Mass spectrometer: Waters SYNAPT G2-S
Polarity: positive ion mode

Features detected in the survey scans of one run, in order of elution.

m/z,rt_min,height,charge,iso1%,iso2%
158.098,8.78,3.0e2,-,-,-
195.914,8.78,2.4e2,-,-,-
265.146,8.78,2.3e2,-,-,-
161.080,8.78,3.1e2,-,-,-
190.936,8.78,2.4e2,-,-,-
257.177,8.79,2.3e2,-,-,-
101.060,8.79,3.3e2,-,-,-
293.112,8.79,2.6e2,-,-,-
357.176,8.80,3.3e2,-,-,-
118.034,8.80,2.9e2,-,-,-
151.059,8.80,4.4e2,-,-,-
178.072,8.80,3.0e2,-,-,-
329.162,8.81,5.4e2,-,-,-
227.129,8.81,2.7e2,-,-,-
182.192,8.82,3.1e2,-,-,-
102.014,8.82,2.5e2,-,-,-
199.183,8.82,3.4e2,-,-,-
191.107,8.82,2.9e2,-,-,-
184.888,8.86,3.0e2,-,-,-
293.114,8.86,2.9e2,-,-,-
178.071,8.87,5.2e2,-,-,-
312.333,8.87,3.0e2,-,-,-
317.256,8.87,2.6e2,-,-,-
281.104,8.87,3.3e2,-,-,-
235.135,8.87,2.5e2,-,-,-
173.084,8.87,5.1e2,-,-,-
236.170,8.87,3.2e2,-,-,-
91.021,8.87,3.1e2,-,-,-
302.083,8.88,3.4e2,-,-,-
179.066,8.88,3.8e2,-,-,-
383.152,8.88,3.1e2,-,-,-
105.955,8.88,3.0e2,-,-,-
138.045,8.89,5.7e2,-,-,-
308.212,8.89,3.4e2,-,-,-
174.016,8.89,4.3e2,-,-,-
112.957,8.89,3.0e2,-,-,-
201.113,8.90,3.5e2,-,-,-
387.242,8.90,3.0e2,-,-,-
171.121,8.90,2.5e2,-,-,-
138.047,8.91,4.3e2,-,-,-
155.072,8.91,2.8e2,-,-,-
317.258,8.91,2.5e2,-,-,-
214.920,8.92,4.2e2,-,-,-
103.956,8.92,3.6e2,-,-,-
236.172,8.93,3.7e2,-,-,-
157.086,8.93,3.3e2,-,-,-
133.103,8.93,3.0e2,-,-,-
122.965,8.94,2.7e2,-,-,-
255.094,8.94,2.6e2,-,-,-
251.130,8.94,2.4e2,-,-,-
367.179,8.94,2.3e2,-,-,-
281.055,8.95,5.0e2,-,-,-
413.273,8.95,5.9e2,-,-,-
252.030,8.95,5.2e2,-,-,-
239.128,8.95,3.2e2,-,-,-
201.116,8.95,2.9e2,-,-,-
185.117,8.95,2.9e2,-,-,-
296.021,8.95,2.6e2,-,-,-
191.943,8.96,2.5e2,-,-,-
235.173,8.96,2.7e2,-,-,-
271.156,8.96,2.7e2,-,-,-
219.059,8.97,2.9e2,-,-,-
135.118,8.97,2.7e2,-,-,-
233.084,8.97,4.6e2,-,-,-
284.300,8.98,2.7e2,-,-,-
91.055,8.98,2.7e2,-,-,-
177.092,8.99,2.9e2,-,-,-
293.115,8.99,4.0e2,-,-,-
91.021,8.99,2.4e2,-,-,-
353.226,9.00,4.4e2,-,-,-
235.048,9.00,4.6e2,-,-,-
337.253,9.00,3.9e2,-,-,-
118.032,9.00,3.5e2,-,-,-
101.061,9.00,2.9e2,-,-,-
192.162,9.01,4.5e2,-,-,-
167.996,9.01,3.1e2,-,-,-
251.021,9.01,4.3e2,-,-,-
119.086,9.01,2.9e2,-,-,-
212.204,9.01,2.4e2,-,-,-
314.171,9.01,5.0e2,-,-,-
213.151,9.01,2.8e2,-,-,-
195.915,9.01,2.6e2,-,-,-
293.112,9.02,3.9e2,-,-,-
337.250,9.02,3.5e2,-,-,-
141.960,9.02,4.1e2,-,-,-
315.185,9.03,5.1e2,-,-,-
104.009,9.03,4.0e2,-,-,-
149.025,9.03,3.8e2,-,-,-
353.229,9.03,3.6e2,-,-,-
115.965,9.03,3.1e2,-,-,-
329.142,9.03,2.4e2,-,-,-
302.240,9.04,4.3e2,-,-,-
471.225,9.04,3.8e2,-,-,-
284.239,9.04,3.3e2,-,-,-
107.087,9.06,2.8e2,-,-,-
233.083,9.06,4.5e2,-,-,-
180.178,9.07,5.0e2,-,-,-
198.188,9.07,3.7e2,-,-,-
163.150,9.07,3.5e2,-,-,-
309.212,9.07,2.6e2,-,-,-
173.082,9.07,5.2e2,-,-,-
302.084,9.07,3.2e2,-,-,-
251.129,9.07,2.4e2,-,-,-
208.172,9.08,4.5e2,-,-,-
281.105,9.08,3.0e2,-,-,-
284.297,9.08,3.5e2,-,-,-
216.132,9.08,2.5e2,-,-,-
315.269,9.08,4.6e2,-,-,-
130.968,9.08,2.7e2,-,-,-
249.150,9.08,2.4e2,-,-,-
487.204,9.09,2.6e2,-,-,-
317.058,9.09,2.5e2,-,-,-
101.060,9.09,2.5e2,-,-,-
227.095,9.09,2.4e2,-,-,-
257.141,9.10,3.1e2,-,-,-
314.238,9.10,4.1e2,-,-,-
316.272,9.10,3.2e2,-,-,-
352.213,9.11,3.8e2,-,-,-
236.169,9.11,3.0e2,-,-,-
184.888,9.11,2.8e2,-,-,-
137.965,9.11,2.3e2,-,-,-
329.201,9.14,3.2e2,-,-,-
157.085,9.14,2.8e2,-,-,-
185.118,9.15,3.4e2,-,-,-
144.140,9.16,4.2e2,-,-,-
227.127,9.16,2.3e2,-,-,-
192.162,9.16,4.2e2,-,-,-
201.889,9.16,2.4e2,-,-,-
225.113,9.17,4.7e2,-,-,-
161.098,9.17,3.3e2,-,-,-
229.144,9.17,5.7e2,-,-,-
105.955,9.17,2.6e2,-,-,-
211.067,9.18,2.5e2,-,-,-
137.044,9.18,3.2e2,-,-,-
179.109,9.18,2.6e2,-,-,-
214.921,9.19,4.4e2,-,-,-
170.998,9.19,2.8e2,-,-,-
195.915,9.19,2.8e2,-,-,-
209.156,9.19,3.7e2,-,-,-
330.270,9.19,3.5e2,-,-,-
183.116,9.20,3.7e2,-,-,-
301.203,9.20,3.3e2,-,-,-
197.131,9.20,2.7e2,-,-,-
251.164,9.20,2.3e2,-,-,-
281.104,9.20,3.5e2,-,-,-
236.172,9.20,2.7e2,-,-,-
291.163,9.20,2.4e2,-,-,-
177.129,9.21,3.8e2,-,-,-
146.981,9.21,3.1e2,-,-,-
425.319,9.21,2.5e2,-,-,-
292.949,9.21,5.7e2,-,-,-
170.999,9.21,5.7e2,-,-,-
236.167,9.21,4.3e2,-,-,-
190.936,9.21,3.6e2,-,-,-
208.973,9.21,6.1e2,-,-,-
290.953,9.21,4.5e2,-,-,-
219.060,9.22,3.2e2,-,-,-
115.966,9.22,2.6e2,-,-,-
330.267,9.22,2.4e2,-,-,-
415.239,9.22,3.7e2,-,-,-
447.298,9.22,3.6e2,-,-,-
271.155,9.22,2.7e2,-,-,-
142.968,9.22,2.6e2,-,-,-
141.985,9.23,5.0e2,-,-,-
233.081,9.23,4.9e2,-,-,-
194.120,9.23,4.0e2,-,-,-
315.089,9.24,5.1e2,-,-,-
300.118,9.24,2.6e2,-,-,-
425.320,9.24,2.9e2,-,-,-
182.964,9.24,2.4e2,-,-,-
225.047,9.25,5.4e2,-,-,-
200.148,9.25,4.2e2,-,-,-
163.040,9.25,3.3e2,-,-,-
447.303,9.25,3.3e2,-,-,-
350.260,9.25,2.5e2,-,-,-
236.171,9.26,3.3e2,-,-,-
221.078,9.26,4.3e2,-,-,-
93.071,9.27,2.8e2,-,-,-
315.184,9.28,4.8e2,-,-,-
163.077,9.29,3.4e2,-,-,-
316.584,9.31,5.0e2,-,-,-
731.422,9.31,4.7e2,-,-,-
748.427,9.32,5.7e2,-,-,-
317.702,9.32,4.2e2,-,-,-
1053.705,9.32,3.9e2,-,-,-
317.842,9.32,3.8e2,-,-,-
145.102,9.32,2.4e2,-,-,-
317.960,9.34,5.9e2,-,-,-
776.422,9.34,5.8e2,1,54,-
731.434,9.34,5.7e2,-,-,-
735.426,9.34,5.5e2,-,-,-
447.200,9.34,5.4e2,-,-,-
500.838,9.34,4.9e2,-,-,-
173.156,9.34,4.6e2,-,-,-
637.506,9.34,4.6e2,1,44,-
501.838,9.34,4.4e2,2,91,-
657.960,9.34,4.3e2,-,-,-
796.582,9.34,4.2e2,-,-,-
461.177,9.34,4.0e2,-,-,-
317.929,9.34,4.0e2,-,-,-
433.184,9.34,3.8e2,-,-,-
318.028,9.34,3.4e2,-,-,-
1045.677,9.34,3.3e2,-,-,-
317.744,9.34,3.3e2,-,-,-
318.135,9.34,3.1e2,-,-,-
468.196,9.34,2.8e2,-,-,-
316.994,9.38,5.9e2,-,-,-
317.055,9.38,5.4e2,2,63,-
316.758,9.38,5.2e2,-,-,-
316.715,9.38,4.9e2,-,-,-
316.018,9.38,3.7e2,-,-,-
316.093,9.38,3.2e2,-,-,-
447.193,9.40,2.6e2,-,-,-
317.858,9.41,3.9e2,-,-,-
681.465,9.41,3.2e2,-,-,-
317.591,9.41,2.6e2,-,-,-
738.462,9.41,6.1e2,-,-,-
317.176,9.41,3.7e2,-,-,-
783.441,9.41,3.5e2,-,-,-
341.132,9.41,3.3e2,-,-,-
316.142,9.41,3.3e2,-,-,-
684.967,9.41,2.5e2,-,-,-
373.226,9.42,5.3e2,1,33,-
97.969,9.42,4.3e2,-,-,-
272.262,9.42,3.2e2,-,-,-
275.122,9.42,3.1e2,-,-,-
112.957,9.43,2.5e2,-,-,-
230.892,9.44,2.4e2,-,-,-
350.260,9.45,3.2e2,-,-,-
219.059,9.45,2.9e2,-,-,-
316.904,9.46,2.9e2,-,-,-
115.965,9.47,4.0e2,-,-,-
263.119,9.47,2.6e2,-,-,-
316.937,9.48,2.3e2,-,-,-
316.835,9.48,4.9e2,-,-,-
141.983,9.48,4.0e2,-,-,-
192.162,9.48,3.8e2,-,-,-
355.215,9.48,3.8e2,-,-,-
236.170,9.48,2.8e2,-,-,-
284.242,9.48,4.7e2,-,-,-
194.120,9.48,4.0e2,-,-,-
159.119,9.48,2.4e2,-,-,-
316.860,9.49,3.0e2,-,-,-
315.183,9.49,2.6e2,-,-,-
197.132,9.49,2.4e2,-,-,-
316.229,9.49,3.3e2,-,-,-
233.077,9.49,2.7e2,-,-,-
413.273,9.50,3.9e2,-,-,-
277.091,9.50,2.8e2,-,-,-
216.141,9.50,2.5e2,-,-,-
196.053,9.50,2.9e2,-,-,-
217.108,9.51,5.9e2,-,-,-
137.043,9.51,3.4e2,-,-,-
213.112,9.51,2.5e2,-,-,-
141.985,9.51,5.8e2,-,-,-
177.130,9.51,3.0e2,-,-,-
280.164,9.51,3.7e2,-,-,-
233.081,9.51,3.3e2,-,-,-
144.984,9.52,3.9e2,-,-,-
245.137,9.52,3.2e2,-,-,-
287.273,9.52,2.4e2,-,-,-
196.057,9.52,2.7e2,-,-,-
163.040,9.52,2.7e2,-,-,-
284.299,9.52,2.5e2,-,-,-
192.163,9.53,3.2e2,-,-,-
77.039,9.53,2.8e2,-,-,-
245.141,9.53,2.7e2,-,-,-
164.081,9.53,2.9e2,-,-,-
281.105,9.54,3.6e2,-,-,-
323.086,9.54,3.5e2,-,-,-
207.141,9.54,2.4e2,-,-,-
316.888,9.55,2.4e2,-,-,-
91.054,9.55,2.4e2,-,-,-
199.183,9.55,5.7e2,-,-,-
182.190,9.55,2.4e2,-,-,-
179.065,9.56,3.1e2,-,-,-
521.830,9.56,2.7e2,-,-,-
315.182,9.56,2.5e2,-,-,-
316.228,9.56,3.0e2,-,-,-
233.119,9.56,5.3e2,-,-,-
156.044,9.56,3.4e2,-,-,-
331.195,9.56,3.2e2,-,-,-
140.998,9.56,2.8e2,-,-,-
302.082,9.56,2.4e2,-,-,-
429.246,9.56,2.3e2,-,-,-
521.330,9.57,3.2e2,-,-,-
146.982,9.57,2.5e2,-,-,-
239.167,9.57,2.4e2,-,-,-
100.958,9.57,6.1e2,-,-,-
214.920,9.57,3.9e2,-,-,-
477.301,9.57,3.2e2,-,-,-
173.083,9.58,5.0e2,-,-,-
543.343,9.58,3.0e2,-,-,-
313.204,9.58,2.5e2,-,-,-
144.983,9.58,3.1e2,-,-,-
251.166,9.58,2.4e2,-,-,-
366.254,9.58,2.4e2,-,-,-
371.210,9.58,4.6e2,-,-,-
284.299,9.58,3.5e2,-,-,-
261.149,9.58,2.8e2,-,-,-
280.164,9.59,3.4e2,-,-,-
213.113,9.59,2.8e2,-,-,-
184.888,9.62,4.5e2,-,-,-
219.058,9.62,4.4e2,-,-,-
181.067,9.62,4.2e2,-,-,-
241.886,9.62,2.7e2,-,-,-
124.088,9.62,2.6e2,-,-,-
284.241,9.63,4.8e2,-,-,-
173.080,9.64,3.9e2,-,-,-
112.957,9.64,2.6e2,-,-,-
243.163,9.65,6.2e2,-,-,-
453.196,9.65,2.6e2,-,-,-
461.181,9.65,2.5e2,-,-,-
233.081,9.65,4.0e2,-,-,-
505.346,9.65,3.0e2,-,-,-
149.061,9.65,2.8e2,-,-,-
500.388,9.67,3.4e2,1,45,-
355.213,9.67,2.9e2,-,-,-
209.119,9.67,2.4e2,-,-,-
131.087,9.67,2.8e2,-,-,-
158.098,9.67,2.3e2,-,-,-
234.225,9.67,2.7e2,-,-,-
207.141,9.67,2.4e2,-,-,-
395.209,9.67,2.3e2,-,-,-
218.155,9.68,2.4e2,-,-,-
351.262,9.68,3.6e2,-,-,-
135.082,9.68,2.9e2,-,-,-
133.065,9.68,2.6e2,-,-,-
182.193,9.69,3.0e2,-,-,-
309.211,9.70,3.9e2,-,-,-
235.173,9.70,3.4e2,-,-,-
214.921,9.70,3.1e2,-,-,-
275.092,9.70,3.1e2,-,-,-
285.295,9.70,5.5e2,-,-,-
104.010,9.70,4.2e2,-,-,-
228.200,9.70,3.3e2,-,-,-
483.161,9.70,2.7e2,-,-,-
240.237,9.70,2.3e2,-,-,-
257.139,9.71,3.8e2,-,-,-
266.158,9.71,4.4e2,1,21,-
194.121,9.71,3.9e2,-,-,-
218.158,9.71,2.8e2,-,-,-
193.161,9.71,4.8e2,-,-,-
124.965,9.71,3.9e2,-,-,-
309.216,9.71,2.7e2,-,-,-
315.183,9.72,2.8e2,-,-,-
175.150,9.73,4.7e2,-,-,-
295.199,9.73,3.3e2,-,-,-
461.181,9.73,2.3e2,-,-,-
115.965,9.73,4.5e2,-,-,-
190.935,9.73,2.9e2,-,-,-
262.114,9.73,2.5e2,-,-,-
339.181,9.73,2.5e2,-,-,-
173.082,9.74,5.2e2,-,-,-
200.147,9.74,3.4e2,-,-,-
161.135,9.74,2.5e2,-,-,-
491.294,9.74,2.8e2,-,-,-
483.165,9.74,2.7e2,-,-,-
119.051,9.74,5.7e2,-,-,-
251.185,9.74,3.9e2,-,-,-
507.266,9.75,3.5e2,-,-,-
413.275,9.75,3.0e2,-,-,-
301.203,9.75,3.2e2,-,-,-
72.937,9.76,4.1e2,-,-,-
194.120,9.76,3.7e2,-,-,-
203.109,9.76,2.5e2,-,-,-
137.965,9.76,3.3e2,-,-,-
262.118,9.76,2.9e2,-,-,-
174.130,9.76,2.3e2,-,-,-
211.134,9.77,4.3e2,-,-,-
104.010,9.77,3.1e2,-,-,-
135.119,9.77,3.1e2,-,-,-
281.176,9.78,2.7e2,-,-,-
181.125,9.79,6.0e2,-,-,-
309.211,9.79,4.1e2,-,-,-
213.113,9.80,2.9e2,-,-,-
297.134,9.80,2.4e2,-,-,-
288.295,9.81,4.7e2,-,-,-
229.072,9.81,2.7e2,-,-,-
330.274,9.82,2.9e2,-,-,-
253.145,9.82,2.3e2,-,-,-
297.222,9.83,4.6e2,-,-,-
237.151,9.83,3.0e2,-,-,-
425.142,9.83,2.7e2,-,-,-
170.099,9.83,2.7e2,-,-,-
182.963,9.84,3.6e2,-,-,-
230.893,9.87,3.6e2,-,-,-
254.215,9.87,3.4e2,-,-,-
236.171,9.87,3.3e2,-,-,-
293.115,9.87,3.3e2,-,-,-
365.211,9.87,2.6e2,-,-,-
343.193,9.87,5.7e2,-,-,-
271.193,9.87,3.2e2,-,-,-
295.197,9.87,2.5e2,-,-,-
161.097,9.88,4.0e2,-,-,-
135.082,9.88,2.9e2,-,-,-
251.165,9.88,2.4e2,-,-,-
251.129,9.88,2.4e2,-,-,-
213.892,9.88,2.8e2,-,-,-
237.153,9.88,2.5e2,-,-,-
